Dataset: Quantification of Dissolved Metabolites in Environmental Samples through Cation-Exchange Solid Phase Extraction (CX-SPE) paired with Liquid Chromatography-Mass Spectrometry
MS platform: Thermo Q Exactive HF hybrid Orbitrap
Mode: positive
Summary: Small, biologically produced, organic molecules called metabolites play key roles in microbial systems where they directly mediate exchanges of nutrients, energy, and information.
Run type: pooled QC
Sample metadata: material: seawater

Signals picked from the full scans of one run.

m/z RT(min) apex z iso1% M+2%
241.155 9.04 4.0e4 - - -
123.081 9.04 2.8e4 - - -
145.076 9.04 2.5e4 - - -
401.248 9.04 2.2e4 - - -
144.066 9.04 1.9e4 - - -
427.557 9.04 1.9e4 - - -
103.087 9.06 1.7e5 - - -
102.067 9.06 1.6e5 - - -
227.149 9.06 3.2e4 - - -
133.061 9.06 3.1e4 - - -
226.108 9.06 2.4e4 - - -
302.305 9.06 2.3e4 - - -
121.029 9.06 2.2e4 - - -
140.082 9.08 2.0e5 - - -
130.098 9.08 1.6e5 - - -
129.102 9.08 1.4e5 - - -
136.087 9.08 1.4e5 - - -
137.082 9.08 1.3e5 - - -
113.108 9.08 1.3e5 - - -
99.092 9.08 1.3e5 - - -
127.087 9.08 1.2e5 - - -
138.103 9.08 1.2e5 - - -
150.103 9.08 9.6e4 - - -
139.098 9.08 9.2e4 - - -
116.082 9.08 9.2e4 - - -
117.066 9.08 8.6e4 - - -
412.390 9.08 8.4e4 - - -
168.113 9.08 8.3e4 - - -
123.067 9.08 7.7e4 - - -
194.104 9.08 5.7e4 - - -
217.120 9.08 4.1e4 - - -
191.093 9.08 3.8e4 - - -
197.104 9.08 3.7e4 - - -
161.082 9.08 3.6e4 - - -
205.109 9.08 3.5e4 - - -
218.103 9.08 3.4e4 - - -
187.098 9.08 3.3e4 - - -
397.580 9.08 3.0e4 - - -
234.135 9.08 2.9e4 - - -
146.092 9.08 2.8e4 - - -
245.114 9.08 2.6e4 - - -
91.095 9.08 2.0e4 - - -
142.123 9.08 1.8e4 - - -
146.081 9.09 6.3e4 - - -
504.124 9.09 3.5e4 - - -
224.092 9.09 2.1e4 - - -
385.197 9.09 1.9e4 - - -
150.112 9.09 1.8e4 - - -
229.072 9.09 1.7e4 - - -
155.129 9.11 2.4e4 - - -
111.075 9.11 1.8e4 - - -
198.124 9.12 1.3e5 - - -
247.177 9.12 3.7e4 - - -
466.990 9.12 3.3e4 - - -
369.101 9.12 2.3e4 - - -
313.996 9.12 1.9e4 - - -
464.993 9.14 3.3e4 - - -
167.129 9.14 2.7e4 - - -
140.057 9.14 2.1e4 - - -
91.042 9.14 2.1e4 - - -
227.139 9.14 1.9e4 - - -
98.091 9.14 1.8e4 - - -
130.134 9.15 2.0e4 - - -
155.082 9.17 8.6e4 - - -
170.027 9.17 2.0e4 - - -
550.709 9.17 1.9e4 - - -
162.076 9.17 1.9e4 - - -
353.936 9.19 7.3e4 - - -
368.601 9.19 3.5e4 - - -
445.666 9.19 3.4e4 - - -
475.143 9.19 2.4e4 - - -
278.903 9.19 2.1e4 - - -
656.253 9.20 4.4e4 - - -
340.122 9.20 2.9e4 - - -
232.061 9.20 2.4e4 - - -
121.029 9.20 2.2e4 - - -
208.133 9.20 2.0e4 - - -
252.049 9.22 5.6e4 - - -
424.104 9.22 3.5e4 - - -
251.223 9.22 2.3e4 - - -
213.160 9.22 2.2e4 - - -
327.158 9.23 3.8e4 - - -
532.721 9.23 2.8e4 - - -
216.067 9.23 2.5e4 - - -
214.126 9.23 2.4e4 - - -
256.984 9.23 2.1e4 - - -
371.092 9.23 1.8e4 - - -
151.098 9.25 2.3e5 - - -
126.066 9.25 2.1e5 - - -
138.103 9.25 2.0e5 - - -
168.113 9.25 2.0e5 - - -
163.098 9.25 1.8e5 - - -
142.098 9.25 1.8e5 - - -
150.103 9.25 1.8e5 - - -
141.074 9.25 1.8e5 - - -
117.066 9.25 1.7e5 - - -
145.097 9.25 1.6e5 - - -
117.103 9.25 1.5e5 - - -
167.093 9.25 1.5e5 - - -
149.082 9.25 1.4e5 - - -
140.118 9.25 1.3e5 - - -
114.066 9.25 1.3e5 - - -
178.109 9.25 1.3e5 - - -
175.098 9.25 1.3e5 - - -
181.109 9.25 1.2e5 - - -
170.092 9.25 1.1e5 - - -
152.082 9.25 1.1e5 - - -
148.087 9.25 1.0e5 - - -
164.093 9.25 1.0e5 - - -
207.124 9.25 1.0e5 - - -
177.113 9.25 9.6e4 - - -
139.087 9.25 9.5e4 - - -
100.051 9.25 9.2e4 - - -
184.108 9.25 9.0e4 - - -
170.129 9.25 8.7e4 - - -
202.108 9.25 8.2e4 - - -
204.124 9.25 7.6e4 - - -
180.113 9.25 6.9e4 - - -
141.066 9.25 6.9e4 - - -
89.035 9.25 6.2e4 - - -
162.102 9.25 6.2e4 - - -
191.129 9.25 6.1e4 - - -
176.092 9.25 6.0e4 - - -
108.056 9.25 5.7e4 - - -
160.108 9.25 5.7e4 - - -
164.082 9.25 5.4e4 - - -
232.155 9.25 5.0e4 - - -
420.121 9.25 4.5e4 - - -
457.112 9.25 4.3e4 - - -
233.114 9.25 3.0e4 - - -
245.150 9.25 3.0e4 - - -
217.107 9.25 2.7e4 - - -
120.056 9.25 2.4e4 - - -
89.071 9.26 1.8e5 - - -
128.082 9.26 1.7e5 - - -
131.082 9.26 1.4e5 - - -
138.066 9.26 8.6e4 - - -
68.050 9.26 2.7e4 - - -
93.034 9.26 2.0e4 - - -
474.144 9.28 4.5e4 - - -
366.051 9.28 2.7e4 - - -
261.121 9.28 2.5e4 - - -
170.118 9.28 2.1e4 - - -
156.102 9.28 1.7e4 - - -
77.110 9.29 1.4e5 - - -
121.102 9.29 8.8e4 - - -
205.090 9.29 3.1e4 - - -
245.107 9.29 3.1e4 - - -
227.175 9.29 2.3e4 - - -
786.164 9.29 2.1e4 - - -
339.621 9.31 9.8e4 - - -
461.139 9.31 4.9e4 - - -
76.103 9.31 4.2e4 - - -
152.071 9.33 2.9e4 - - -
145.076 9.33 1.8e4 - - -
99.092 9.34 2.0e5 - - -
154.097 9.34 1.9e5 - - -
136.087 9.34 1.9e5 - - -
150.103 9.34 1.4e5 - - -
168.113 9.34 1.2e5 - - -
167.093 9.34 1.1e5 - - -
142.123 9.34 2.5e4 - - -
162.113 9.34 2.2e4 - - -
101.035 9.34 2.0e4 - - -
475.143 9.34 1.7e4 - - -
428.276 9.36 2.5e4 - - -
89.060 9.36 2.1e4 - - -
185.129 9.36 1.8e4 - - -
114.055 9.36 1.7e4 - - -
246.190 9.39 5.0e4 - - -
180.982 9.39 2.3e4 - - -
124.041 9.39 2.2e4 - - -
98.097 9.39 1.8e4 - - -
135.044 9.40 3.7e4 - - -
395.125 9.40 2.8e4 - - -
92.071 9.40 2.0e4 - - -
289.176 9.40 1.9e4 - - -
145.986 9.42 2.7e4 - - -
342.153 9.42 2.5e4 - - -
275.091 9.42 2.3e4 - - -
150.113 9.42 2.0e4 - - -
98.985 9.42 1.7e4 - - -
596.217 9.44 1.1e5 - - -
517.169 9.44 2.7e4 - - -
256.984 9.44 2.1e4 - - -
218.936 9.44 2.0e4 - - -
239.149 9.44 1.9e4 - - -
237.076 9.44 1.9e4 - - -
218.139 9.45 4.9e4 - - -
243.084 9.45 4.6e4 - - -
322.055 9.45 4.1e4 - - -
458.025 9.45 4.0e4 - - -
722.509 9.45 2.7e4 - - -
445.667 9.45 2.5e4 - - -
416.216 9.45 2.4e4 - - -
398.125 9.45 1.8e4 - - -
106.053 9.47 5.2e4 - - -
597.219 9.48 3.2e4 - - -
407.111 9.48 2.8e4 - - -
231.043 9.50 2.2e4 - - -
